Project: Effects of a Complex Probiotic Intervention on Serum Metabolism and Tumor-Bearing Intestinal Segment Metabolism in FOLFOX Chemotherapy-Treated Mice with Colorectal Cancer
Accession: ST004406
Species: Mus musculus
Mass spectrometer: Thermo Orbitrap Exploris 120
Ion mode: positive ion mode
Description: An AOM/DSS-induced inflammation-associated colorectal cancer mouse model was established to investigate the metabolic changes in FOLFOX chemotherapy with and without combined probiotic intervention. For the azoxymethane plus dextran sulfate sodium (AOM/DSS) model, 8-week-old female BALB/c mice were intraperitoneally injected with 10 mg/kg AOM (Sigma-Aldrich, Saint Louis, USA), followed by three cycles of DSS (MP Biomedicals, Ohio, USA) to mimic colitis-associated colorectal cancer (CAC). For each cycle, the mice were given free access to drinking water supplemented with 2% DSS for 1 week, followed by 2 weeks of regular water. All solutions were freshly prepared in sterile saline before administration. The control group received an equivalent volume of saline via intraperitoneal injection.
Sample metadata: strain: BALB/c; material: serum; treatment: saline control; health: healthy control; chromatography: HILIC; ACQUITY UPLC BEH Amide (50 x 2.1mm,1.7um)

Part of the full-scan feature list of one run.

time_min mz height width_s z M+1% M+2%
0.83 372.274 1.5e5 5 - - -
0.83 319.227 1.2e5 5 - - -
0.83 477.394 1.1e5 3 - - -
0.83 416.301 1.1e5 5 - - -
0.83 195.123 9.8e4 27 - - -
0.83 375.145 6.8e4 5 - - -
0.83 282.222 6.4e4 7 - - -
0.84 519.404 5.8e5 3 1 30 -
0.84 487.299 2.2e5 15 - - -
0.84 393.225 2.1e5 11 - - -
0.84 100.076 2.0e5 35 - - -
0.84 564.462 1.7e5 3 - - -
0.84 536.431 1.6e5 9 - - -
0.84 557.360 1.5e5 5 - - -
0.84 501.394 1.4e5 7 - - -
0.84 417.118 1.1e5 3 - - -
0.84 596.416 9.6e4 17 - - -
0.85 237.148 5.4e5 6 - - -
0.85 188.201 2.3e5 6 - - -
0.85 333.206 1.6e5 4 - - -
0.85 517.388 1.5e5 5 - - -
0.85 541.387 1.5e5 3 - - -
0.85 289.183 1.4e5 12 - - -
0.85 85.040 1.3e5 5 - - -
0.85 579.499 1.2e5 6 - - -
0.85 539.430 1.1e5 3 - - -
0.85 253.143 9.6e4 5 - - -
0.85 491.373 8.8e4 3 - - -
0.85 193.046 8.7e4 7 - - -
0.86 197.065 1.4e6 5 - - -
0.86 175.083 1.3e6 5 - - -
0.86 144.982 9.3e5 26 - - -
0.86 103.050 4.9e5 5 - - -
0.86 146.980 4.4e5 25 - - -
0.86 213.038 3.9e5 5 - - -
0.86 115.050 2.4e5 5 - - -
0.86 235.119 1.9e5 7 - - -
0.86 209.023 1.6e5 12 - - -
0.86 132.987 1.4e5 11 - - -
0.86 467.373 1.2e5 4 - - -
0.86 166.050 1.1e5 13 - - -
0.86 449.363 1.0e5 5 - - -
0.86 123.941 9.5e4 5 - - -
0.87 300.202 2.4e5 30 - - -
0.87 345.231 1.3e5 27 - - -
0.87 303.124 1.1e5 23 - - -
0.87 489.356 8.1e4 3 - - -
0.89 306.124 3.0e5 31 - - -
0.89 70.065 1.7e5 31 - - -
0.89 758.499 1.5e5 5 - - -
0.89 227.994 1.5e5 13 - - -
0.89 509.312 1.4e5 17 - - -
0.89 678.470 1.3e5 15 - - -
0.89 202.217 1.1e5 6 - - -
0.89 779.574 1.1e5 11 - - -
0.89 600.468 1.1e5 34 - - -
0.89 487.801 9.9e4 11 - - -
0.90 229.033 2.7e5 5 - - -
0.90 750.563 2.5e5 13 1 59 -
0.90 390.156 2.2e5 25 - - -
0.90 239.164 1.7e5 5 - - -
0.90 97.040 1.6e5 35 - - -
0.90 191.077 1.6e5 4 - - -
0.90 311.184 1.5e5 6 - - -
0.90 293.113 1.4e5 3 - - -
0.90 143.082 1.2e5 17 - - -
0.90 351.215 8.7e4 11 - - -
0.90 238.155 8.6e4 13 - - -
0.90 430.377 8.6e4 15 - - -
0.90 872.559 8.5e4 7 - - -
0.90 159.063 8.4e4 17 - - -
0.90 326.080 8.0e4 7 - - -
0.90 473.266 7.9e4 11 - - -
0.90 118.069 6.5e4 17 - - -
0.91 213.059 5.9e5 5 - - -
0.91 154.098 1.5e5 7 - - -
0.91 467.301 1.4e5 13 2 48 -
0.91 353.231 1.1e5 21 - - -
0.91 601.278 1.1e5 15 - - -
0.91 258.108 9.7e4 3 - - -
0.91 510.291 8.4e4 7 - - -
0.91 352.129 7.5e4 16 - - -
0.91 628.538 7.2e4 15 - - -
0.91 350.113 6.7e4 16 - - -
0.91 802.629 5.8e4 5 - - -
0.92 300.253 4.8e5 5 1 19 -
0.92 531.270 1.4e5 16 - - -
0.92 479.005 1.1e5 5 - - -
0.92 829.680 1.0e5 13 - - -
0.92 323.183 1.0e5 5 - - -
0.92 636.315 9.7e4 17 - - -
0.92 619.287 8.5e4 12 - - -
0.92 230.092 7.2e4 16 - - -
0.92 351.145 7.0e4 11 - - -
0.93 145.076 1.3e6 6 - - -
0.93 457.023 7.5e5 6 1 12 -
0.93 137.046 6.6e5 5 - - -
0.93 441.049 5.9e5 6 1 13 -
0.93 258.984 3.2e5 6 - - -
0.93 329.140 3.2e5 11 - - -
